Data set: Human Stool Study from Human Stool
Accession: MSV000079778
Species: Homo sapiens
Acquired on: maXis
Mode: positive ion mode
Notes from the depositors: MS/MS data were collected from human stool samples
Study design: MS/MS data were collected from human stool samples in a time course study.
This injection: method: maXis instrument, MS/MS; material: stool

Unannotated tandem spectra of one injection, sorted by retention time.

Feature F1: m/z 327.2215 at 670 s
peak_mz: 91.0512; 106.0691; 107.0849; 110.9742; 121.0961; 137.1277; 141.1227; 160.9730; 163.1009; 172.1172; 175.1435; 187.1092; 203.1662; 214.0780; 217.1836; 232.2044; 325.1974; 327.2196
I: 10; 11; 9; 10; 12; 14; 11; 10; 9; 10; 9; 9; 10; 9; 10; 10; 10; 100

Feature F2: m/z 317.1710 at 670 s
peak_mz: 95.0856; 109.0983; 129.8733; 133.0955; 135.1102; 145.0990; 165.1278; 167.0337; 167.0799; 172.1172; 173.1325; 214.1594; 227.0818; 245.1019; 263.2204; 271.2004; 283.2665; 317.1679
I: 15; 18; 16; 14; 20; 16; 17; 22; 15; 15; 18; 14; 19; 22; 15; 14; 16; 100

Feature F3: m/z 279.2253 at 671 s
peak_mz: 93.0695; 95.0843; 105.0667; 107.0835; 109.0996; 119.0826; 121.0986; 123.1138; 131.0836; 133.0978; 135.1136; 145.0978; 147.1126; 149.0194; 149.0908; 149.1284; 163.1436; 173.1286
I: 17; 100; 30; 38; 94; 17; 25; 49; 33; 24; 38; 26; 15; 50; 16; 18; 19; 16

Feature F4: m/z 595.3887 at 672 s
peak_mz: 301.1931; 317.1705; 318.1745; 319.1747; 321.2314; 335.1802; 336.1821
I: 4; 100; 20; 5; 3; 54; 16

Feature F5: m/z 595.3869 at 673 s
peak_mz: 301.1928; 303.1394; 315.1828; 317.1709; 318.1734; 319.1761; 335.1813; 336.1851; 337.1859
I: 4; 3; 4; 100; 26; 4; 59; 16; 4

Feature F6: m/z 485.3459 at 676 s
peak_mz: 144.0865; 149.0872; 163.1152; 179.0987; 185.1908; 192.0645; 193.1901; 209.1180; 246.1486; 285.1816; 321.2628; 330.1633; 366.0433; 382.0229; 388.9500; 466.3375; 483.3246; 485.3445
I: 4; 4; 4; 5; 4; 4; 4; 4; 4; 4; 6; 4; 5; 4; 4; 4; 8; 100

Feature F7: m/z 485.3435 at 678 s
peak_mz: 95.0847; 101.0582; 130.0762; 158.0995; 173.0088; 267.0503; 283.0769; 311.2416; 321.2683; 332.1339; 340.0157; 345.1295; 353.1855; 439.8320; 448.3225; 452.2451; 483.3175; 485.3441
I: 4; 4; 4; 4; 4; 4; 5; 4; 4; 4; 5; 4; 4; 4; 4; 4; 6; 100

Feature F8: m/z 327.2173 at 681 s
peak_mz: 95.0825; 97.9629; 118.9402; 131.0784; 134.1010; 135.1146; 173.0920; 173.1313; 174.9855; 189.0372; 202.8553; 215.8785; 240.3041; 241.0997; 283.2602; 285.2139; 325.1983; 327.2158
I: 8; 7; 7; 9; 9; 8; 7; 9; 8; 10; 7; 7; 9; 8; 8; 11; 18; 100

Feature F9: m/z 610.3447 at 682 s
peak_mz: 189.0058; 225.0361; 228.0300; 263.0609; 279.0789; 281.0770; 301.1210; 303.0966; 310.0917; 323.2462; 327.2216; 330.1134; 332.1356; 333.1375; 334.1412; 335.1383; 607.2332; 607.4280
I: 21; 27; 25; 27; 36; 24; 23; 28; 23; 21; 29; 40; 70; 100; 24; 31; 30; 22

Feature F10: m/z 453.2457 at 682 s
peak_mz: 102.0658; 107.0800; 112.9961; 140.0611; 146.9878; 152.0676; 159.0062; 210.9181; 211.0913; 227.1750; 268.0780; 279.7095; 293.9347; 328.1326; 335.1715; 339.2747; 398.1927; 453.2492
I: 12; 10; 26; 19; 10; 12; 11; 13; 11; 12; 13; 10; 12; 11; 12; 25; 11; 100

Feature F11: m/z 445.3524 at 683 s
peak_mz: 119.0457; 136.0700; 137.0890; 149.0916; 149.1290; 151.0716; 165.0471; 165.0851; 166.0876; 182.0756; 191.0998; 201.1187; 204.0959; 205.1116; 257.1848; 293.2790; 411.3371; 443.3232
I: 12; 16; 12; 12; 14; 14; 11; 100; 15; 18; 13; 19; 16; 12; 12; 18; 11; 13

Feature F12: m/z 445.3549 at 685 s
peak_mz: 91.0512; 95.0778; 123.0388; 136.0722; 149.0901; 149.1295; 165.0864; 169.0539; 177.0893; 189.0857; 201.1218; 219.1332; 224.9980; 267.1014; 273.1381; 293.2709; 301.1400; 317.1675
I: 8; 8; 13; 17; 13; 9; 100; 10; 8; 11; 27; 14; 8; 8; 11; 10; 9; 11

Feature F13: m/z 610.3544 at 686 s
peak_mz: 169.9987; 182.0226; 216.0495; 224.0436; 225.0408; 237.0547; 263.0645; 264.0684; 273.0706; 280.0919; 309.2764; 321.2317; 330.1218; 331.1278; 332.1393; 333.1426; 334.1481; 335.2409
I: 21; 14; 12; 21; 11; 11; 24; 17; 12; 15; 19; 17; 54; 17; 100; 49; 22; 13

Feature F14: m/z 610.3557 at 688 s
peak_mz: 141.9652; 188.0103; 225.0352; 226.0556; 236.0407; 237.0492; 241.0386; 250.0523; 261.0605; 279.0848; 281.0773; 321.1100; 321.2377; 330.1211; 332.1402; 333.1458; 334.1450; 355.2118
I: 21; 22; 20; 20; 20; 19; 20; 20; 20; 27; 45; 24; 52; 23; 63; 100; 33; 20

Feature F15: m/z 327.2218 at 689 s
peak_mz: 107.0829; 108.8698; 109.1031; 132.0324; 133.0713; 137.9581; 142.9828; 161.0997; 198.1242; 210.8813; 221.1126; 231.1040; 245.1602; 255.1382; 271.2340; 307.1039; 325.1994; 327.2223
I: 11; 13; 12; 13; 13; 19; 14; 12; 15; 11; 13; 11; 12; 12; 12; 11; 18; 100

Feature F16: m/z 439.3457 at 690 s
peak_mz: 105.0694; 119.0842; 123.1131; 133.1004; 135.1138; 145.0960; 147.1135; 149.1289; 161.1274; 163.1450; 175.1445; 177.1611; 189.1589; 191.1741; 203.1765; 204.1811; 205.1889; 249.1773
I: 16; 17; 23; 21; 24; 16; 19; 24; 15; 20; 20; 19; 33; 50; 100; 21; 26; 20

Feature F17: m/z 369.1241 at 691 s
peak_mz: 116.9835; 118.9767; 136.0495; 139.9966; 145.0248; 152.9933; 158.9915; 161.0534; 170.9892; 174.9876; 176.9972; 177.0496; 178.0508; 181.0480; 253.0771; 254.0814; 285.1045; 327.2248
I: 13; 18; 15; 13; 59; 13; 14; 13; 14; 14; 15; 100; 17; 15; 18; 13; 24; 38

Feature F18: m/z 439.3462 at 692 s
peak_mz: 107.0828; 119.0837; 121.0986; 133.0978; 135.1148; 137.1297; 147.1135; 149.1293; 159.1131; 161.1303; 175.1444; 189.1586; 191.1738; 201.1606; 203.1737; 204.1764; 205.1900; 249.1782
I: 27; 14; 25; 23; 30; 13; 31; 31; 15; 13; 14; 65; 46; 21; 100; 24; 39; 19

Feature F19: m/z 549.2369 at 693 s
peak_mz: 102.0688; 188.0051; 329.1986; 338.0427; 421.2314; 433.1908; 461.1818; 478.2377; 493.2449; 494.2404; 506.2098; 509.2319; 513.2676; 521.2383; 522.2449; 531.2867; 532.2936; 549.2355
I: 7; 8; 7; 6; 9; 17; 14; 8; 17; 7; 6; 6; 8; 43; 16; 7; 8; 100

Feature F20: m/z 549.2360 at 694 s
peak_mz: 420.2286; 422.2312; 433.1964; 449.2193; 449.2699; 450.2901; 461.1833; 478.2307; 479.2898; 492.2106; 493.2464; 495.2557; 506.2533; 510.2526; 521.2443; 522.2438; 523.2493; 549.2374
I: 7; 8; 12; 8; 7; 8; 7; 8; 8; 6; 18; 8; 6; 7; 32; 27; 6; 100

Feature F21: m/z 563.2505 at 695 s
peak_mz: 99.0807; 129.0705; 131.0859; 145.1058; 177.1640; 259.7140; 268.0802; 293.1640; 352.2480; 361.2244; 380.1475; 436.2043; 485.4760; 489.2153; 504.2352; 537.2262; 561.3875; 563.2503
I: 8; 8; 8; 9; 8; 8; 9; 13; 8; 8; 10; 9; 8; 8; 24; 11; 17; 100

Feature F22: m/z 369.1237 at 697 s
peak_mz: 117.0293; 131.0018; 145.0259; 146.0278; 149.0570; 161.0554; 174.9806; 177.0506; 178.0548; 185.0025; 213.0530; 219.0573; 221.0479; 253.0762; 259.0893; 285.1076; 327.2185; 335.2473
I: 55; 21; 100; 18; 24; 28; 22; 74; 20; 18; 30; 17; 20; 35; 22; 37; 47; 20

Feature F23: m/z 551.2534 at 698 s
peak_mz: 421.1934; 422.2371; 423.2452; 424.2480; 435.2086; 449.2253; 450.2245; 451.2450; 452.2403; 463.1995; 477.2170; 495.2641; 496.2661; 523.2589; 524.2626; 533.2440; 549.2378; 551.2539
I: 2; 3; 4; 3; 6; 2; 3; 2; 2; 5; 3; 6; 4; 33; 14; 2; 4; 100

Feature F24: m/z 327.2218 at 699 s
peak_mz: 91.0548; 105.0718; 107.0849; 119.0817; 121.1016; 131.0836; 147.1152; 159.1089; 161.1275; 185.1277; 187.1494; 199.1399; 201.1578; 211.1397; 214.0934; 259.1642; 325.2055; 327.2237
I: 13; 20; 19; 20; 19; 13; 25; 17; 17; 23; 17; 16; 13; 17; 13; 14; 16; 100

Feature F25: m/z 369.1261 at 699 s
peak_mz: 136.0505; 145.0262; 146.0300; 146.9774; 149.0573; 156.9754; 161.0558; 170.9957; 174.9828; 175.0840; 177.0513; 178.0552; 183.1022; 225.0916; 253.0796; 285.1022; 327.2212; 367.1898
I: 18; 81; 17; 15; 10; 14; 21; 20; 20; 10; 100; 16; 11; 16; 19; 17; 29; 14

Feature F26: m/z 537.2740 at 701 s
peak_mz: 190.9141; 408.2156; 422.2328; 435.2038; 436.2488; 437.2587; 463.2379; 466.3040; 508.2352; 509.2807; 510.2808; 511.2835; 521.2412; 522.2574; 523.2515; 523.2614; 535.2940; 537.2743
I: 3; 4; 4; 5; 5; 7; 3; 3; 4; 37; 14; 5; 4; 10; 4; 3; 4; 100

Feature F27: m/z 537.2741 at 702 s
peak_mz: 225.1338; 422.2347; 435.2037; 436.2487; 437.2581; 438.2601; 449.2245; 450.2655; 465.2941; 494.2554; 508.2382; 509.2802; 510.2813; 511.2810; 521.2369; 522.2515; 523.2523; 537.2748
I: 2; 4; 2; 3; 9; 4; 2; 2; 2; 2; 4; 36; 12; 4; 2; 7; 5; 100

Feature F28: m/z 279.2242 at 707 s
peak_mz: 71.9876; 107.0853; 109.0711; 121.0232; 122.0709; 123.1053; 127.0152; 137.9601; 149.0207; 151.0278; 159.0402; 161.1250; 187.1481; 189.0072; 189.8734; 201.0879; 224.1082; 229.1262
I: 9; 9; 9; 12; 8; 8; 8; 8; 100; 8; 8; 9; 11; 9; 8; 8; 8; 10

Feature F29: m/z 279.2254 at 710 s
peak_mz: 91.0549; 95.0831; 97.0655; 105.0690; 107.0852; 109.1006; 119.0834; 121.0256; 121.0978; 123.1166; 133.0995; 147.1126; 149.0203; 149.1294; 150.0247; 153.1252; 161.1277; 163.1450
I: 14; 25; 13; 16; 29; 11; 19; 18; 18; 12; 30; 25; 100; 29; 13; 13; 13; 23

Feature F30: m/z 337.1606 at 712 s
peak_mz: 128.9837; 130.9972; 140.9819; 142.9955; 167.0046; 167.0319; 169.0126; 170.9905; 172.9884; 174.9874; 176.9830; 179.0109; 181.0462; 184.9828; 185.0073; 189.0023; 190.9980; 198.9948
I: 30; 58; 36; 38; 30; 45; 40; 74; 40; 100; 38; 31; 32; 31; 56; 77; 31; 31

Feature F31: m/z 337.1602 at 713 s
peak_mz: 140.9822; 142.9962; 151.0002; 153.0161; 154.9953; 169.0076; 170.9924; 174.9865; 176.9847; 177.0197; 181.0248; 184.9828; 185.0082; 189.0018; 198.9962; 199.0227; 225.0371; 239.0551
I: 44; 30; 25; 23; 22; 25; 100; 35; 22; 22; 24; 27; 60; 37; 44; 30; 33; 25

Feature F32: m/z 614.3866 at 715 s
peak_mz: 173.0190; 189.0164; 214.0223; 264.0748; 275.0622; 277.0807; 278.0925; 292.1113; 310.1107; 327.2187; 328.2147; 332.1416; 334.1571; 335.1552; 337.1594; 343.2167; 352.1625; 612.4070
I: 19; 13; 14; 14; 20; 17; 30; 16; 21; 24; 14; 27; 100; 60; 27; 14; 19; 19

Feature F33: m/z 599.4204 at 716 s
peak_mz: 160.0547; 171.0298; 175.1491; 219.1872; 244.1006; 289.1913; 301.1313; 310.2158; 319.1873; 319.2715; 320.1915; 327.2233; 336.0734; 337.1979; 338.1989; 339.1873; 351.2282; 355.2052
I: 17; 16; 16; 19; 16; 16; 24; 20; 93; 20; 59; 17; 17; 100; 32; 18; 16; 21

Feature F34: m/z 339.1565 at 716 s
peak_mz: 116.9822; 132.9945; 151.0022; 152.9981; 153.0165; 167.0313; 169.0110; 170.9918; 172.9868; 174.9859; 176.9833; 179.0078; 185.0079; 189.0013; 198.9986; 208.9999; 239.0499; 337.1958
I: 37; 33; 40; 40; 49; 35; 36; 81; 47; 100; 37; 33; 61; 53; 41; 52; 37; 34

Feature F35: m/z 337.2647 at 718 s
peak_mz: 130.9982; 139.0047; 140.9886; 142.9950; 150.9989; 152.9955; 157.0127; 164.9893; 170.9930; 174.9878; 184.9868; 185.0073; 187.0028; 189.0022; 198.9959; 199.0211; 202.9955; 337.2618
I: 67; 31; 34; 30; 34; 33; 28; 58; 87; 53; 31; 54; 27; 100; 26; 36; 29; 45

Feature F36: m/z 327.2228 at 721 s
peak_mz: 109.1004; 133.0627; 175.0697; 199.0603; 201.0491; 218.0293; 218.8784; 232.8908; 238.8651; 240.1818; 243.8821; 249.1482; 267.1646; 283.1578; 285.2690; 319.1863; 325.2080; 327.2220
I: 10; 9; 9; 10; 10; 9; 9; 9; 9; 10; 13; 9; 10; 15; 10; 10; 13; 100

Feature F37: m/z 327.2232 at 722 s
peak_mz: 91.0555; 115.9617; 124.0956; 148.0908; 159.0656; 161.1632; 167.1375; 179.0823; 201.1355; 213.1845; 215.8863; 217.0327; 222.8606; 235.8854; 267.1842; 284.2260; 303.2051; 327.2233
I: 12; 18; 11; 11; 11; 10; 10; 10; 12; 10; 10; 10; 11; 11; 10; 11; 10; 100

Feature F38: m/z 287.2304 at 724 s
peak_mz: 109.0972; 111.0796; 117.0671; 119.0839; 121.0986; 143.0847; 146.1015; 149.0910; 149.1307; 158.1043; 161.0948; 171.1151; 172.1182; 173.1264; 177.1265; 179.1407; 201.1578; 287.2305
I: 41; 27; 24; 36; 30; 24; 35; 26; 31; 24; 28; 27; 28; 25; 30; 24; 24; 100

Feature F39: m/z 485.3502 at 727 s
peak_mz: 142.9974; 153.0933; 165.1236; 176.9260; 185.1306; 215.0166; 230.8960; 255.0110; 267.9252; 277.1689; 280.2551; 401.0905; 460.3057; 465.3150; 466.3222; 483.1377; 483.3353; 485.3503
I: 11; 12; 14; 10; 12; 11; 11; 10; 11; 12; 11; 11; 11; 12; 10; 12; 20; 100

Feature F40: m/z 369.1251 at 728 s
peak_mz: 117.0332; 135.1109; 136.0482; 145.0253; 149.0573; 161.0562; 177.0509; 178.0542; 185.0035; 207.0235; 225.0833; 229.0451; 253.0823; 285.1076; 286.1080; 309.2117; 327.2236; 328.2243
I: 29; 14; 17; 89; 25; 40; 100; 17; 15; 12; 13; 13; 19; 22; 29; 12; 24; 14

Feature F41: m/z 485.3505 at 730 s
peak_mz: 95.0880; 121.1014; 144.1026; 160.0800; 175.1434; 185.0064; 187.9760; 199.0239; 235.1045; 243.8493; 265.0732; 294.9414; 333.8000; 441.2610; 467.3311; 483.3723; 483.5147; 485.3488
I: 4; 4; 5; 4; 6; 4; 4; 4; 4; 5; 4; 4; 4; 4; 4; 5; 4; 100

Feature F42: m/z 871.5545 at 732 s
peak_mz: 133.0830; 186.0730; 273.2548; 309.2725; 325.2052; 407.8946; 485.3543; 488.7508; 493.2610; 534.2363; 534.2632; 535.2379; 553.2433; 557.2875; 592.2571; 593.2594; 594.2673; 871.5561
I: 18; 12; 12; 23; 14; 13; 15; 13; 12; 16; 15; 13; 14; 14; 38; 87; 22; 100

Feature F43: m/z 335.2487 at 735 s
peak_mz: 111.8602; 140.9875; 143.0307; 149.0238; 149.1253; 168.0096; 170.9974; 174.9872; 181.0103; 183.0325; 183.1105; 185.0032; 186.9771; 188.9996; 196.9819; 199.0173; 267.0857; 335.2508
I: 10; 16; 11; 15; 15; 10; 13; 19; 11; 12; 10; 17; 13; 12; 10; 17; 12; 100

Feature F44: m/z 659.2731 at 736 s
peak_mz: 102.0671; 120.0960; 168.1050; 259.0461; 273.2253; 327.2208; 328.2340; 332.1494; 335.2480; 336.2519; 337.0616; 343.2203; 384.7400; 387.1807; 408.0352; 470.9558; 533.5773; 659.2756
I: 11; 11; 12; 11; 10; 11; 14; 10; 34; 14; 11; 13; 10; 10; 10; 10; 10; 100

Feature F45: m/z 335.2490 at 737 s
peak_mz: 109.0277; 130.9967; 140.9848; 142.9966; 149.0220; 154.9978; 165.0251; 173.1314; 176.9895; 181.0468; 198.9913; 199.0137; 216.1315; 254.8213; 270.8418; 272.8311; 296.1611; 335.2465
I: 11; 18; 24; 19; 20; 10; 9; 10; 13; 9; 10; 13; 10; 10; 11; 14; 10; 100

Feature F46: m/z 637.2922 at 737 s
peak_mz: 141.0644; 147.1133; 161.1261; 239.0428; 327.2203; 335.2474; 337.0154; 338.0182; 393.0776; 394.0779; 469.1630; 525.1683; 526.1741; 581.2290; 581.2962; 582.2306; 584.2487; 637.2965
I: 8; 20; 9; 11; 19; 18; 41; 11; 37; 15; 8; 48; 17; 100; 12; 38; 8; 31

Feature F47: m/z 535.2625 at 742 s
peak_mz: 235.0894; 266.9471; 268.9315; 282.9525; 296.9226; 300.9535; 312.1536; 318.7535; 322.9781; 377.0548; 413.0831; 433.0833; 449.0991; 462.2368; 476.2449; 506.2117; 508.2676; 535.2591
I: 4; 4; 4; 4; 4; 4; 4; 3; 6; 4; 9; 4; 5; 4; 5; 3; 4; 100

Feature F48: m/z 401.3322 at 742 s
peak_mz: 137.0577; 138.0618; 139.0666; 144.9797; 149.0591; 162.9888; 163.0735; 164.0770; 176.9958; 177.0892; 178.0878; 178.9779; 180.9963; 185.0142; 191.1015; 192.1103; 335.8195; 399.1997
I: 100; 10; 9; 10; 10; 7; 17; 8; 8; 26; 7; 8; 7; 8; 20; 10; 8; 11

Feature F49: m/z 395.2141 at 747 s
peak_mz: 115.9610; 126.9645; 130.9961; 145.0141; 157.0129; 158.9916; 170.9912; 173.0077; 174.9858; 176.9815; 184.9817; 187.0208; 189.0021; 190.9994; 198.9972; 199.0206; 313.1603; 331.1750
I: 25; 25; 31; 25; 26; 58; 69; 51; 100; 43; 36; 33; 53; 29; 25; 32; 50; 28

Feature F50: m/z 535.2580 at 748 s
peak_mz: 158.9877; 240.8973; 254.9200; 268.9350; 282.9523; 298.9744; 300.9663; 312.1529; 339.0169; 348.9959; 349.0321; 413.0802; 431.0949; 449.0887; 476.2440; 507.2818; 508.2674; 535.2580
I: 8; 9; 13; 15; 9; 10; 9; 8; 8; 13; 10; 9; 16; 9; 11; 10; 10; 100

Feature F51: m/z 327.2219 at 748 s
peak_mz: 91.0536; 115.9715; 116.9690; 121.0980; 133.1060; 160.0849; 194.8703; 195.0951; 220.8654; 223.0029; 226.8874; 230.8584; 232.8503; 233.9081; 243.8767; 244.8808; 325.1718; 327.2228
I: 9; 11; 9; 10; 10; 10; 18; 12; 18; 10; 11; 13; 10; 21; 13; 13; 11; 100

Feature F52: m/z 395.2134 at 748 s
peak_mz: 116.9731; 130.9991; 156.9784; 157.0160; 158.9914; 167.0315; 170.9915; 173.0067; 174.9868; 181.0468; 184.9817; 185.0053; 187.0005; 189.0015; 195.0607; 203.0181; 313.1613; 331.1688
I: 36; 38; 33; 35; 77; 37; 93; 100; 86; 33; 52; 50; 32; 60; 40; 37; 55; 35

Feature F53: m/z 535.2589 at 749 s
peak_mz: 254.9165; 268.9390; 272.9286; 282.9545; 310.9834; 312.1481; 313.1656; 314.9701; 349.0355; 353.0284; 367.0017; 377.0502; 396.0716; 413.0800; 433.0966; 463.2723; 476.2517; 535.2572
I: 11; 11; 9; 10; 9; 13; 8; 10; 9; 8; 10; 14; 10; 16; 9; 12; 13; 100

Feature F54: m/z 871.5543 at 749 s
peak_mz: 122.1019; 291.1507; 293.9419; 300.1256; 357.2760; 411.3546; 452.2558; 459.0020; 464.2786; 485.3323; 533.2400; 534.2450; 561.2408; 576.7368; 592.2523; 593.2626; 594.2690; 871.5557
I: 6; 6; 6; 6; 6; 5; 5; 6; 12; 6; 42; 24; 6; 6; 32; 83; 34; 100

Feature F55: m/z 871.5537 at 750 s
peak_mz: 126.0161; 234.1364; 382.0238; 399.3016; 464.2726; 485.3593; 533.2420; 534.2429; 535.2564; 590.1519; 592.2580; 593.2621; 594.2678; 595.2710; 642.3968; 754.0954; 860.7482; 871.5560
I: 6; 5; 5; 5; 9; 7; 44; 16; 7; 6; 40; 99; 40; 14; 8; 6; 5; 100

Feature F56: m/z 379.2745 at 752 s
peak_mz: 130.9975; 142.9981; 145.0114; 153.0186; 157.0138; 167.0321; 169.0101; 170.9921; 174.9870; 176.9805; 185.0065; 187.0039; 189.0009; 195.0633; 198.9966; 199.0230; 200.9926; 201.0157
I: 37; 30; 32; 33; 33; 33; 37; 86; 55; 33; 100; 33; 100; 35; 36; 59; 28; 26

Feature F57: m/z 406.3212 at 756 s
peak_mz: 155.1096; 163.0235; 173.0115; 192.9911; 201.0089; 220.9569; 225.0532; 227.0316; 232.1032; 250.1744; 312.2924; 321.2090; 325.1127; 339.2189; 357.2208; 360.3174; 361.3259; 406.3192
I: 10; 10; 13; 13; 10; 10; 10; 12; 10; 13; 11; 10; 10; 12; 12; 100; 19; 45

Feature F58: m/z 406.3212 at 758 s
peak_mz: 137.0590; 150.9591; 162.9880; 167.1583; 173.1266; 184.0671; 219.1024; 239.0314; 264.2640; 268.1797; 269.7902; 339.2134; 355.9122; 360.3167; 360.3570; 361.3208; 362.3184; 406.3214
I: 13; 13; 12; 12; 13; 13; 14; 19; 21; 13; 15; 15; 13; 100; 23; 14; 14; 69

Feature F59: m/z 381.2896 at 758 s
peak_mz: 130.9972; 167.0063; 167.0338; 169.0135; 170.9936; 172.9892; 174.9868; 181.0477; 185.0076; 187.0023; 189.0024; 190.9983; 195.0635; 198.9980; 199.0222; 203.0161; 213.0373; 253.0681
I: 49; 36; 34; 35; 93; 36; 84; 39; 100; 36; 93; 36; 49; 56; 55; 37; 36; 30

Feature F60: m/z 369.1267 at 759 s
peak_mz: 117.0303; 136.0518; 137.0578; 145.0267; 146.0282; 149.0569; 151.0708; 161.0587; 177.0501; 178.0566; 219.0634; 220.0656; 222.0688; 225.0878; 253.0868; 285.1059; 327.2218; 328.2229
I: 12; 12; 11; 100; 12; 19; 12; 17; 88; 11; 10; 11; 10; 15; 23; 42; 23; 12
